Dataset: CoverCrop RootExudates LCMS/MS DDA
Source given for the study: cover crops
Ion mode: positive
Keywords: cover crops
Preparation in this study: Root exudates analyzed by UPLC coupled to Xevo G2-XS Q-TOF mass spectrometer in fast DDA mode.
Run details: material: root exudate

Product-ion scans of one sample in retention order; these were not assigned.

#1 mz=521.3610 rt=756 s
109.106=96,125.085=395,140.064=107,197.099=214,198.999=96,203.065=214,211.056=107,223.068=107,238.227=107,247.042=192,275.103=107,291.020=112,297.188=144,311.281=112,311.301=999,317.074=107,322.930=176,345.053=96,394.265=160,405.129=96,423.279=123,440.967=133,461.945=96,463.011=101,477.416=117,481.330=123,490.168=107,503.414=117,505.584=203,512.673=128

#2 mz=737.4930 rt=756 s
128.113=75,131.077=63,164.006=49,259.247=44,264.111=42,297.826=59,307.094=56,358.803=63,369.356=49,401.297=126,408.114=47,451.832=63,482.275=42,491.397=42,508.388=87,527.377=77,529.198=44,552.521=47,565.507=42,575.506=56,596.555=61,597.457=56,641.413=42,675.331=42,694.480=44,695.442=57,695.468=245,697.403=56,701.527=42,718.523=52,720.479=59,720.521=59,737.500=999

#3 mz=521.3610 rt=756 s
101.064=362,121.100=345,136.078=327,147.120=310,148.992=827,156.944=345,161.131=310,167.069=379,185.130=310,191.170=327,217.099=310,234.148=327,238.161=345,240.080=345,265.145=310,267.099=310,277.220=534,278.129=362,281.153=999,297.222=569,311.288=741,319.221=517,378.280=327,390.045=327,461.363=431,461.473=310,463.119=362,475.362=345,476.404=310,486.389=345

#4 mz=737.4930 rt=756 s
117.088=49,164.005=96,283.265=81,391.339=41,395.209=35,398.310=41,409.266=49,411.258=39,453.212=35,455.267=39,478.201=35,537.249=37,595.176=35,604.402=71,613.479=55,641.472=51,665.500=51,680.406=35,695.473=41,695.873=34,695.888=91,696.384=39,696.412=110,697.385=39,701.321=35,719.497=45,720.459=73,737.493=999

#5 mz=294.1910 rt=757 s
91.053=45,91.058=86,133.067=87,133.072=47,134.095=45,135.082=43,135.090=65,150.007=43,156.087=47,167.078=49,180.082=52,182.108=45,183.108=54,185.123=47,195.101=54,195.109=47,209.003=99,209.105=148,209.119=999,210.117=231,222.137=47,223.139=65,224.138=47,236.143=97,237.115=54,250.157=52,251.111=45,251.166=49,252.178=58,252.964=108,265.195=240,266.187=47,267.125=186,278.208=53,279.105=54,279.202=90

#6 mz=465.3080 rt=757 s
88.036=465,109.074=418,135.119=581,176.222=465,177.111=511,202.024=441,293.186=465,298.248=418,303.321=999,307.066=418,308.027=720,313.138=465,354.199=511,377.279=418,391.258=465,405.182=465,405.340=488,407.197=581,424.275=534,425.244=697,425.264=418,425.280=976,425.363=488,447.352=418,447.373=581

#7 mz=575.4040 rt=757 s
89.066=362,111.052=362,118.978=377,132.098=319,133.987=594,168.107=304,178.106=275,180.101=304,186.137=290,233.081=304,259.097=348,283.270=377,285.250=420,292.226=319,313.191=435,338.921=348,391.139=304,423.217=290,432.369=304,445.100=290,460.393=463,467.554=435,477.012=290,487.321=507,494.353=290,515.303=275,515.420=999,525.429=420,529.333=290,529.461=290,534.336=333,534.982=362,535.219=319,535.419=420,539.860=319,565.482=319

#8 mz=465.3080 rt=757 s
87.047=137,89.059=122,93.070=99,107.089=99,135.094=85,146.065=320,151.072=113,152.149=104,158.132=85,181.137=85,205.030=155,223.102=85,226.174=108,249.153=94,262.081=90,283.142=85,284.162=94,305.098=236,315.282=85,335.172=85,343.198=118,345.161=94,361.341=198,364.265=146,409.161=94,420.435=94,424.230=85,425.290=999,425.338=174,447.369=85,447.416=217

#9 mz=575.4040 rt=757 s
95.085=451,139.039=322,259.039=999,262.175=290,266.999=564,270.973=580,295.109=322,306.146=322,321.256=322,336.257=451,355.062=306,355.080=484,363.065=338,365.309=338,387.143=290,388.097=468,389.203=451,423.239=435,435.180=645,489.022=661,489.326=613,514.401=435,548.335=290,557.422=338

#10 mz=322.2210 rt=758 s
121.032=24,134.095=44,149.056=41,156.966=43,165.083=58,172.108=28,177.088=56,187.030=23,210.137=52,224.151=25,237.151=23,238.160=28,239.180=71,240.838=25,248.976=25,248.991=139,253.175=74,253.197=52,263.087=27,264.150=46,264.182=28,265.022=461,265.186=28,266.013=29,266.026=115,266.178=24,267.003=25,279.192=24,281.053=999,281.218=24,282.054=544,293.219=31,295.175=32,307.236=25,308.204=25,322.220=330

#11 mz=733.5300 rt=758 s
133.083=576,133.089=570,186.113=540,195.000=513,197.110=486,243.196=675,273.182=999,275.202=918,303.059=540,311.186=702,321.275=513,388.136=729,518.179=594,552.524=648,561.046=486,563.342=621,565.374=621,571.498=486,603.267=756,624.842=540,632.435=540,660.513=567,670.519=486,673.447=594,677.315=540,691.412=486,692.402=486,697.417=540,697.440=486,697.491=540,698.508=972,720.692=486

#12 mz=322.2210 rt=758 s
109.113=23,124.084=21,131.055=31,131.087=32,135.054=46,135.092=21,163.073=27,172.123=76,185.126=40,191.079=31,205.029=23,208.115=22,224.145=23,248.984=61,248.998=117,250.157=35,265.010=44,265.025=296,266.021=80,277.268=20,281.053=999,281.078=94,282.043=134,282.054=163,282.072=50,282.228=51,283.046=66,305.081=27,307.222=20,322.219=142

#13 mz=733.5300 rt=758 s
151.152=144,157.126=151,186.120=182,186.131=424,194.118=151,206.153=999,224.153=356,235.121=235,249.183=818,303.162=273,350.282=174,511.244=159,548.970=151,552.497=189,553.442=235,553.500=182,555.719=167,571.509=174,577.314=341,593.466=182,621.439=212,633.130=151,659.943=227,661.432=204,689.131=174,692.426=159,717.399=432,724.450=151

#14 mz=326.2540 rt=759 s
55.996=119,117.075=130,133.109=95,134.099=103,145.097=103,147.030=87,149.092=87,178.141=91,183.083=95,183.122=280,198.135=95,199.145=439,203.124=130,206.102=99,214.220=87,215.892=99,226.156=101,239.087=103,252.938=332,252.957=95,253.951=261,256.168=95,267.002=999,267.995=95,268.010=265,268.021=239,268.034=87,268.204=154,268.964=162,268.979=136,268.989=359,281.055=146,283.196=142,283.226=138,285.098=158,326.253=178

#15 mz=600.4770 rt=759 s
71.087=36,89.058=40,101.060=31,133.090=108,138.091=99,156.102=54,159.106=78,174.111=39,175.141=51,182.083=39,187.122=75,291.149=49,308.943=70,319.233=49,344.183=31,357.394=31,371.126=30,373.692=40,415.252=63,416.246=42,439.243=42,470.895=49,474.237=61,499.251=36,504.448=36,522.421=43,522.461=241,534.197=30,538.136=46,540.465=999,541.464=330,541.488=123,544.417=43,573.191=78,583.462=75,600.483=36

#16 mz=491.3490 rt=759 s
85.101=279,136.042=338,151.068=353,155.014=265,165.165=294,178.126=485,193.077=265,209.113=338,221.129=353,245.074=367,255.215=441,263.124=265,273.220=279,287.158=353,304.233=265,325.022=691,330.180=265,363.177=367,374.240=294,410.271=588,417.247=367,417.355=265,429.402=309,433.109=999,443.695=367,449.362=353,450.310=558,451.328=647,451.365=265,460.204=294,473.317=338

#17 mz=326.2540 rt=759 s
69.072=159,71.083=214,81.066=230,94.946=206,105.070=183,123.118=357,130.117=199,139.007=214,140.072=540,151.062=524,153.069=238,154.969=159,161.019=191,184.109=294,186.116=254,201.121=167,202.122=278,210.118=159,213.163=238,214.216=341,252.948=738,252.991=175,257.204=191,266.991=414,267.003=999,267.971=191,268.008=508,270.187=286,284.209=402,285.101=990,285.111=425,285.297=167,285.307=206,286.100=191,298.254=214,299.254=286

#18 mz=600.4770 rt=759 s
60.046=26,83.083=26,99.085=25,101.056=39,112.086=25,133.092=67,138.093=115,156.108=46,227.037=30,250.917=22,261.146=26,264.155=24,290.170=22,296.304=25,331.148=26,384.376=44,384.397=29,389.304=25,395.302=22,426.390=22,436.249=24,446.219=34,487.311=24,487.325=22,489.234=56,502.268=40,522.445=131,522.853=25,523.456=91,540.464=999,540.488=152,541.473=405,559.354=44,560.367=29,582.452=22,600.470=42

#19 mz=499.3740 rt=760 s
99.081=81,123.124=169,134.085=73,162.951=85,181.068=157,242.185=81,271.224=81,281.190=73,285.140=93,288.949=97,321.105=73,376.152=145,444.267=73,447.659=89,449.527=113,454.992=97,458.291=114,458.304=208,459.215=77,459.315=999,459.333=592,459.389=73,460.332=105,468.380=93,482.351=109

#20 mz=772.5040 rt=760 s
89.060=96,101.061=115,115.077=159,131.107=91,139.069=86,140.106=389,165.051=91,249.162=86,257.230=115,271.185=168,271.262=135,308.225=125,316.883=115,344.308=96,354.269=125,376.211=125,393.302=120,412.203=110,457.857=91,479.523=86,495.324=178,517.197=115,529.236=91,530.304=115,534.308=130,538.727=96,542.999=207,543.458=120,554.407=86,580.314=91,614.112=86,648.676=91,690.984=101,714.499=115,717.403=130,772.499=999

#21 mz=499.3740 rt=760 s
59.048=120,155.113=162,228.142=108,237.017=126,241.166=114,245.126=264,253.117=144,281.197=150,281.925=150,282.188=120,289.106=186,321.238=114,329.152=108,332.139=186,343.060=138,343.386=132,366.275=120,387.199=126,426.091=150,441.332=126,453.329=222,454.260=138,459.305=158,459.321=916,459.340=999,459.358=190,459.396=138,460.346=120,464.290=132,483.173=240,490.490=174

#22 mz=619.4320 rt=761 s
59.047=25,108.084=145,117.086=28,175.141=30,176.144=25,231.152=28,233.175=26,255.243=40,267.114=28,279.232=37,345.062=29,361.314=33,386.196=32,403.260=46,407.315=25,437.221=26,447.399=46,467.231=25,531.460=29,537.160=55,559.478=26,575.437=25,583.363=25,588.301=26,602.355=30,602.386=25,619.437=999

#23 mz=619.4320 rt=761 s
108.084=104,164.926=28,166.085=46,175.129=61,204.169=101,223.098=87,251.131=32,291.116=28,305.132=57,309.163=32,321.248=49,357.197=29,388.251=60,391.145=43,399.250=41,415.118=28,447.355=60,464.280=29,478.154=29,482.859=34,522.471=29,535.352=58,556.418=55,561.028=29,574.297=60,580.383=54,602.335=28,619.433=999

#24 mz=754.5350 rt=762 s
59.053=666,119.084=615,131.113=717,163.111=897,177.117=666,184.074=512,295.187=461,305.174=564,382.055=461,388.245=487,389.223=564,389.260=564,433.010=538,438.355=871,442.763=820,456.290=615,476.424=640,492.236=717,496.328=461,540.720=846,563.381=589,563.501=461,577.224=897,585.484=512,621.445=999,657.555=589,692.442=461,695.934=615,709.476=461,713.001=461,736.495=589,738.518=487

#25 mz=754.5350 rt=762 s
108.084=52,143.070=52,157.122=55,172.101=58,175.129=61,186.125=138,206.139=50,233.178=105,235.152=66,256.176=69,273.192=75,347.236=50,372.238=50,414.209=72,435.999=52,467.171=64,476.435=72,556.472=52,585.481=52,595.475=55,603.409=52,604.891=69,637.492=50,655.524=58,695.428=50,698.351=207,737.392=55,737.477=75,754.526=999

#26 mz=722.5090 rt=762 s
59.044=408,161.119=510,168.101=489,177.173=428,223.147=387,229.053=469,229.082=428,247.192=550,253.212=428,314.284=469,318.740=489,408.309=693,412.775=489,420.111=571,421.761=367,449.200=428,477.017=428,510.356=489,538.329=591,598.816=448,619.696=530,625.391=408,638.270=367,643.453=428,677.475=999,678.429=367,678.479=408,705.630=367,710.384=713

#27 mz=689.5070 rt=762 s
113.119=169,115.079=219,151.035=219,157.099=219,167.095=329,175.130=185,214.152=152,279.168=278,289.115=211,291.129=177,292.298=219,355.059=169,372.094=185,400.133=202,401.999=160,421.369=211,520.323=295,521.177=303,527.432=202,549.485=999,558.464=152,566.233=236,602.230=244,604.435=194,608.964=236,652.303=599,652.839=202,653.493=312,661.417=202,661.476=152,662.417=295,662.446=177,685.487=177

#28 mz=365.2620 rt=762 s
83.087=475,93.071=599,95.080=500,95.088=475,108.082=599,109.101=549,111.024=475,122.070=500,123.117=999,139.039=475,150.130=724,157.108=624,163.146=574,167.144=500,169.107=749,175.155=500,177.087=649,189.161=500,192.088=774,196.183=649,204.191=649,205.199=649,209.100=475,221.119=524,224.144=599,232.164=549,234.102=599,235.129=574,239.063=599,241.123=524,253.115=574,298.310=500,305.139=524,306.140=674,309.301=524,325.268=599

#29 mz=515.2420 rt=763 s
73.061=148,109.095=219,191.177=141,193.088=141,199.115=164,245.223=141,251.042=172,281.034=234,307.100=166,307.112=186,314.984=156,315.196=164,329.265=320,363.069=141,363.168=999,363.188=626,395.307=148,415.324=172,419.223=186,419.235=141,431.170=289,452.326=211,455.400=172,471.386=156,473.160=234,473.330=156,474.335=305,474.358=164,474.402=141,475.293=187,483.033=141,496.274=141,497.394=227,497.433=156,506.922=156

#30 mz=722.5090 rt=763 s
117.090=257,177.114=713,199.153=999,211.098=628,218.963=357,240.226=271,307.219=400,317.705=300,339.353=357,349.255=286,355.118=257,371.289=442,376.208=343,403.356=400,432.322=314,443.122=286,451.283=371,531.053=257,593.430=400,597.365=257,603.469=300,627.451=271,635.853=400,648.371=371,665.532=271,672.161=343,682.979=271,684.473=385,703.774=271,704.478=485,706.586=357,709.390=286,709.607=286,714.881=286,714.974=300

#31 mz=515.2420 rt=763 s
113.043=384,162.039=211,198.026=374,201.048=192,205.155=288,218.091=327,242.246=202,251.046=480,261.112=259,301.159=327,307.085=183,360.236=384,363.168=759,363.182=615,372.906=202,373.148=230,387.199=211,402.278=183,419.238=999,427.351=173,429.278=202,445.279=384,451.191=192,453.335=346,458.399=173,464.178=317,474.205=192,474.310=192,474.359=528,497.323=173,498.412=250

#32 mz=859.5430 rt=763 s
89.061=8,176.996=11,177.104=8,184.074=8,188.109=13,221.139=8,276.154=9,276.956=9,356.088=8,358.791=60,416.950=8,430.765=10,455.369=25,558.743=10,583.371=8,592.096=9,617.314=15,619.041=10,631.324=9,674.212=8,751.281=16,761.379=14,775.515=8,776.462=11,792.495=12,801.988=8,802.055=8,826.888=9,827.034=13,852.054=8,852.560=9,859.544=999

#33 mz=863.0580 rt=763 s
257.185=16,415.307=14,443.961=11,455.281=10,456.357=9,488.734=9,535.430=9,553.672=10,575.466=12,581.511=11,658.438=15,661.480=14,673.925=13,679.459=11,692.593=9,754.793=12,765.012=11,765.516=9,790.005=12,798.555=18,801.536=9,841.597=11,845.476=9,860.307=9,863.055=999

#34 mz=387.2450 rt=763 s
83.088=439,91.059=318,93.064=288,119.086=394,133.018=439,139.102=288,143.083=530,150.139=318,165.039=379,173.136=469,175.062=363,176.064=439,182.153=303,187.059=288,189.073=363,203.090=318,205.100=379,214.066=379,231.111=303,239.188=515,249.128=530,256.136=515,257.125=742,257.141=318,258.138=348,259.152=666,283.174=303,284.893=303,299.181=379,300.202=379,317.114=303,338.300=379,341.218=439,345.211=303,370.267=999,387.241=379

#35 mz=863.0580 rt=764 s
277.178=14,369.213=12,515.267=12,605.862=18,683.354=16,706.895=12,719.392=14,732.769=13,749.126=12,770.264=17,779.510=13,780.729=50,780.978=13,790.471=15,791.457=12,819.533=16,841.598=12,845.472=12,848.651=24,855.028=51,863.055=999

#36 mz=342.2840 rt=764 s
69.070=250,81.069=305,82.070=319,83.083=458,88.025=278,91.024=250,95.090=999,101.045=514,105.037=278,107.057=749,109.108=361,131.083=278,135.112=500,143.049=305,159.107=264,168.998=389,171.050=305,185.135=250,188.109=250,189.094=264,201.970=305,203.149=278,204.174=291,213.166=264,231.097=361,243.195=333,257.269=250,270.218=250,278.194=264,301.066=291,321.239=250,324.259=291,325.219=250,325.271=250,326.963=250,327.118=250

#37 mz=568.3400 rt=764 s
100.076=82,124.084=85,133.087=100,135.118=73,161.054=61,183.182=64,225.054=61,255.240=91,278.108=70,300.985=76,311.300=73,315.161=103,349.235=82,364.209=61,369.235=64,369.250=88,407.087=94,444.796=61,447.285=61,460.385=70,468.415=61,469.112=140,506.241=185,528.417=76,557.692=73,568.338=999

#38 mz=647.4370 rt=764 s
132.104=35,140.080=40,168.072=32,231.099=35,233.181=32,234.182=35,272.131=40,279.204=35,319.656=33,335.178=47,335.191=182,336.193=32,336.914=32,391.196=35,391.221=107,407.254=40,421.815=42,439.802=37,448.315=33,453.220=32,469.269=40,479.104=35,481.311=42,514.451=40,549.631=37,598.259=47,598.363=32,607.430=45,611.427=35,629.522=40,647.436=999

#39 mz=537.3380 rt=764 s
130.080=77,139.113=109,144.067=93,144.074=132,144.081=132,149.022=106,177.115=208,178.094=141,199.027=93,215.144=77,243.956=77,284.304=87,305.111=77,325.162=122,353.175=119,377.219=77,413.331=170,417.047=83,432.402=83,440.276=80,447.245=77,481.258=90,491.384=115,497.273=999,497.297=439,517.287=250

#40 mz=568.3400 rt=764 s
96.079=194,115.079=204,177.106=367,239.029=214,241.155=275,254.218=224,329.176=204,329.256=235,360.261=714,383.163=275,384.378=224,387.262=265,442.073=581,459.303=194,469.447=235,470.359=999,511.422=235,527.428=286,550.275=255,552.408=204
